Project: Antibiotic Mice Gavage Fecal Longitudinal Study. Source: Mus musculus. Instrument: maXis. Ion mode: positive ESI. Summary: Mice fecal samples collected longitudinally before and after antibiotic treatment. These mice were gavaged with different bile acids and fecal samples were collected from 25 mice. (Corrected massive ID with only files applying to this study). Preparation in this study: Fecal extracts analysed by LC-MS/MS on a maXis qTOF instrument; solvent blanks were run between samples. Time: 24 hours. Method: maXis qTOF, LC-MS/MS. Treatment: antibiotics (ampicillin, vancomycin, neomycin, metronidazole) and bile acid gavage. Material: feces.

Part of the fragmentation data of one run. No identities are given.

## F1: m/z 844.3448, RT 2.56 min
{"masses": [705.344,704.348,532.258,528.196,501.261,454.222,368.131,367.138,366.137,325.109,295.101,274.140,204.086,186.078,173.091,168.065,163.060,145.048],
 "heights": [11.1,29.8,9.0,11.7,6.1,9.0,6.7,5.8,30.5,10.3,15.2,7.5,100.0,7.1,39.4,12.2,36.0,10.0]}

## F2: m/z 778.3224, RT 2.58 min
{"masses": [705.347,704.345,532.261,528.188,501.267,367.145,366.139,325.111,274.141,205.089,204.086,186.076,173.091,168.064,163.060,145.050,138.054,126.054],
 "heights": [13.9,49.3,12.9,6.1,11.4,5.9,33.7,5.9,10.5,10.3,100.0,8.8,30.7,7.5,33.6,8.0,7.8,6.5]}

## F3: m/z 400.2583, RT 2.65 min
{"masses": [400.260,382.250,273.196,243.152,240.133,224.100,209.089,197.131,196.066,183.150,170.103,158.095,156.096,150.130,147.112,146.059,136.076,110.060],
 "heights": [100.0,8.7,6.4,10.0,5.5,6.2,8.0,5.2,7.8,5.1,6.5,6.1,11.0,5.9,6.1,8.0,6.0,7.2]}

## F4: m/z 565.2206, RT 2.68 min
{"masses": [475.175,385.162,305.157,269.129,265.113,235.118,223.105,217.085,205.050,198.128,197.127,195.116,151.121,145.048,135.098,134.098,128.037,110.069],
 "heights": [16.7,23.1,10.0,9.0,8.7,8.8,9.2,8.0,8.1,9.2,47.9,13.9,12.7,9.8,12.4,100.0,8.2,12.8]}

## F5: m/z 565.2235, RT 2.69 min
{"masses": [475.177,385.157,349.140,345.129,288.131,287.133,286.108,227.066,223.108,213.126,197.127,196.114,195.115,187.112,145.051,135.102,134.098,127.041],
 "heights": [6.1,10.6,9.6,6.1,6.5,5.3,5.6,5.0,7.4,6.6,30.5,4.7,8.9,6.1,5.2,5.1,100.0,8.2]}

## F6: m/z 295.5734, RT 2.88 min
{"masses": [252.172,235.080,232.089,208.039,201.059,187.053,174.068,163.985,162.038,160.042,151.077,150.078,147.042,146.061,130.064,122.030,114.035,106.062],
 "heights": [12.7,7.6,5.8,6.1,9.8,6.0,8.0,9.3,7.0,22.0,6.4,100.0,22.7,7.5,7.7,6.0,11.0,9.1]}

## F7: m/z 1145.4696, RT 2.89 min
{"masses": [1145.462,823.390,822.357,821.371,660.320,659.320,498.262,498.218,497.259,497.193,461.238,379.163,366.135,348.155,265.092,233.145,215.141,126.059],
 "heights": [8.7,5.5,7.8,27.1,6.9,21.6,31.3,4.2,100.0,4.7,5.1,4.6,7.4,5.8,9.7,13.2,5.0,6.3]}

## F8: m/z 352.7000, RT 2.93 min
{"masses": [276.165,220.119,215.139,210.079,202.107,192.063,185.167,185.079,175.115,162.056,159.112,158.091,152.051,146.059,137.063,136.062,132.043,130.099],
 "heights": [13.1,100.0,5.9,5.4,14.6,6.1,5.3,5.7,8.8,6.7,21.6,8.3,5.4,24.6,9.5,60.6,5.2,7.1]}

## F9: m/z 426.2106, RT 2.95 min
{"masses": [343.163,341.150,265.111,246.107,245.074,244.164,237.121,226.153,217.081,216.119,213.123,212.074,210.108,199.070,197.127,177.055,147.114,116.074],
 "heights": [64.8,23.7,21.8,13.6,26.6,93.3,35.9,22.6,58.5,24.5,82.0,13.7,16.4,16.3,15.2,100.0,22.7,22.1]}

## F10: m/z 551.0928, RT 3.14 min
{"masses": [334.095,333.089,312.101,295.070,278.051,277.065,267.079,259.073,249.066,238.054,213.123,207.061,201.068,191.081,174.055,173.072,160.044,106.066],
 "heights": [17.2,63.4,46.8,21.7,26.2,20.1,18.2,33.0,22.1,19.7,21.3,23.1,24.7,70.6,17.3,16.5,75.8,100.0]}

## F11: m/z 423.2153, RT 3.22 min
{"masses": [357.181,309.075,308.158,264.124,257.082,247.115,237.138,236.139,227.170,218.153,208.142,199.178,198.088,177.059,124.057,123.055,120.082,86.097],
 "heights": [14.1,5.4,5.4,6.8,4.8,4.7,6.8,29.3,4.8,4.8,27.8,4.7,4.9,6.0,5.0,100.0,4.7,4.9]}

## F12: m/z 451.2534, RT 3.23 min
{"masses": [425.202,396.232,329.147,311.133,276.156,258.147,258.105,243.127,240.102,215.136,185.129,177.050,158.138,157.133,147.110,136.074,130.084,86.097],
 "heights": [11.7,10.4,33.6,35.1,30.4,18.9,32.8,15.6,29.1,23.4,44.4,10.6,13.3,100.0,19.8,10.7,14.8,25.5]}

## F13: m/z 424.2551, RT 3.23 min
{"masses": [309.078,236.143,227.087,199.174,198.093,198.065,190.084,177.031,171.125,171.081,163.081,159.085,134.095,124.061,123.055,110.100,100.077,86.095],
 "heights": [10.5,12.1,6.7,8.0,7.6,7.6,7.1,8.3,7.0,6.1,6.6,12.3,27.3,8.8,100.0,6.8,6.1,7.0]}

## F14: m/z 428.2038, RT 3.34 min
{"masses": [245.142,216.141,215.139,189.110,185.075,184.073,125.000,104.107,86.099],
 "heights": [3.1,4.8,13.3,3.5,9.2,100.0,14.7,10.8,4.1]}

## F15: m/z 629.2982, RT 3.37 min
{"masses": [593.711,539.227,467.277,455.217,452.198,428.197,411.161,327.163,310.172,283.111,214.125,213.123,198.130,186.129,136.072,127.073,116.073,110.038],
 "heights": [4.1,7.5,4.0,4.8,3.7,4.8,4.3,9.1,6.1,3.7,15.5,100.0,5.3,4.5,6.3,3.6,10.3,3.5]}

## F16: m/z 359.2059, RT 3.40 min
{"masses": [263.138,255.146,247.142,230.117,228.135,213.122,202.122,201.133,200.140,191.116,175.120,158.090,155.112,140.085,131.046,120.082,116.069,100.078],
 "heights": [13.8,25.5,55.3,12.8,10.5,5.2,14.1,14.0,10.2,27.7,14.4,13.7,5.0,12.6,6.5,100.0,24.4,5.5]}

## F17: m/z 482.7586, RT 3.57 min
{"masses": [426.213,425.216,328.219,322.215,308.195,300.121,223.109,215.140,213.160,209.081,188.146,187.143,184.072,181.088,177.053,175.118,156.082,86.097],
 "heights": [5.6,16.1,6.7,6.0,7.9,5.5,7.9,66.8,6.1,12.6,12.1,100.0,7.7,6.2,10.0,13.5,8.8,8.8]}

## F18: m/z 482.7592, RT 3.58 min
{"masses": [425.212,328.209,322.213,308.196,300.119,290.190,276.124,258.113,220.095,216.143,215.138,211.141,209.080,188.146,187.144,181.085,178.059,177.055],
 "heights": [17.6,8.4,21.9,36.3,10.0,6.9,7.3,6.8,18.4,9.2,84.0,11.3,13.3,14.8,100.0,7.0,7.8,47.4]}

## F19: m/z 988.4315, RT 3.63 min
{"masses": [640.335,639.321,622.317,621.310,586.289,585.292,555.284,506.252,477.267,470.228,440.214,426.203,377.187,350.115,341.170,323.163,264.144,263.138],
 "heights": [30.8,71.0,26.8,100.0,12.4,51.5,31.8,17.9,18.1,14.9,12.4,11.6,14.6,24.2,18.4,21.7,16.6,52.5]}

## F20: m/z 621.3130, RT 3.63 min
{"masses": [558.019,541.005,540.008,477.992,475.994,455.990,415.971,413.975,393.974,323.158,313.176,295.162,293.147,265.159,263.139,222.097,177.056,116.071],
 "heights": [36.8,21.6,100.0,35.7,27.6,17.8,11.3,16.7,21.4,16.2,15.2,14.3,12.2,13.8,26.0,16.7,27.6,11.2]}

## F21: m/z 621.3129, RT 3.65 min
{"masses": [559.009,558.019,540.007,477.993,475.997,455.987,415.972,413.976,393.972,331.952,323.164,295.165,293.148,265.155,263.138,220.111,177.053,116.068],
 "heights": [8.6,23.1,100.0,39.5,23.2,19.0,17.4,15.9,21.8,8.4,10.1,14.8,16.6,11.2,22.9,12.5,24.6,13.1]}

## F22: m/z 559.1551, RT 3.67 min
{"masses": [215.147,208.061,190.046,178.053,177.056,174.051,164.065,163.058,162.055,147.040,127.040,109.029],
 "heights": [3.1,11.2,20.1,3.4,7.7,3.9,3.9,7.7,100.0,3.6,4.7,4.4]}

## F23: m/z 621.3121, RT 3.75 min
{"masses": [558.018,541.014,540.010,478.984,477.993,475.991,455.984,415.969,413.976,393.969,351.962,331.953,313.171,289.949,263.139,215.139,213.125,177.054],
 "heights": [28.5,9.6,100.0,10.1,41.3,27.6,31.3,11.5,9.5,19.5,10.3,14.0,10.4,9.0,23.0,9.9,9.6,18.6]}

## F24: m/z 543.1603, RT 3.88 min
{"masses": [248.132,246.078,226.116,213.119,208.060,196.088,192.068,191.067,177.056,174.054,162.051,157.076,155.118,147.062,146.060,144.103,127.037,115.042],
 "heights": [5.1,5.2,4.3,4.8,13.4,5.7,13.8,5.2,7.9,31.0,13.7,4.3,9.0,17.4,100.0,4.2,4.3,4.3]}

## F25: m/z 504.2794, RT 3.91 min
{"masses": [504.283,462.265,458.270,442.279,417.262,416.264,401.257,372.273,319.151,256.042,228.046,197.082,183.151,177.048,175.035,162.052,146.060,116.069],
 "heights": [81.5,55.1,26.3,13.9,20.0,100.0,11.7,21.5,13.1,18.9,42.7,11.9,14.7,11.1,10.4,16.4,19.7,16.7]}

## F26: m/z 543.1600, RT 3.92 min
{"masses": [192.065,191.057,190.048,177.054,175.055,174.054,162.055,147.063,146.060,109.029],
 "heights": [10.4,3.5,4.8,6.0,4.1,16.8,20.7,7.8,100.0,3.7]}

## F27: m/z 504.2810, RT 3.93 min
{"masses": [504.284,462.277,458.280,417.236,416.264,357.268,331.070,274.124,256.043,241.160,228.048,217.169,215.133,177.055,167.074,120.083,116.068,98.094],
 "heights": [23.0,12.7,14.7,9.8,44.7,14.7,21.4,9.0,29.0,8.7,100.0,16.1,18.6,13.4,9.0,19.6,29.1,9.4]}

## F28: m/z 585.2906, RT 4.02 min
{"masses": [585.294,541.266,297.157,295.163,277.159,261.125,251.140,213.120,177.053,167.053,166.049,138.055,126.057,122.059,120.079],
 "heights": [11.1,3.4,6.2,17.0,3.2,3.4,4.6,6.0,4.8,12.6,100.0,15.1,4.4,6.2,4.4]}

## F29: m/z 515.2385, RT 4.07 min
{"masses": [339.188,337.248,321.177,304.149,271.060,249.138,248.126,233.086,223.148,222.125,213.166,205.084,178.057,177.054,173.135,162.056,149.057,145.028],
 "heights": [4.4,4.7,11.0,11.3,8.2,4.1,6.9,6.9,4.2,6.0,4.1,12.1,13.1,100.0,5.1,5.2,4.6,22.9]}

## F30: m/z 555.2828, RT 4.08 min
{"masses": [555.278,511.260,468.252,293.149,266.156,265.155,222.129,221.127,215.135,208.068,146.065,143.085,137.040,136.040,132.047,126.054,116.068,115.090],
 "heights": [6.8,4.4,3.8,5.3,5.0,24.0,4.5,9.1,4.1,3.6,6.9,4.5,12.8,100.0,3.8,5.3,4.4,5.1]}
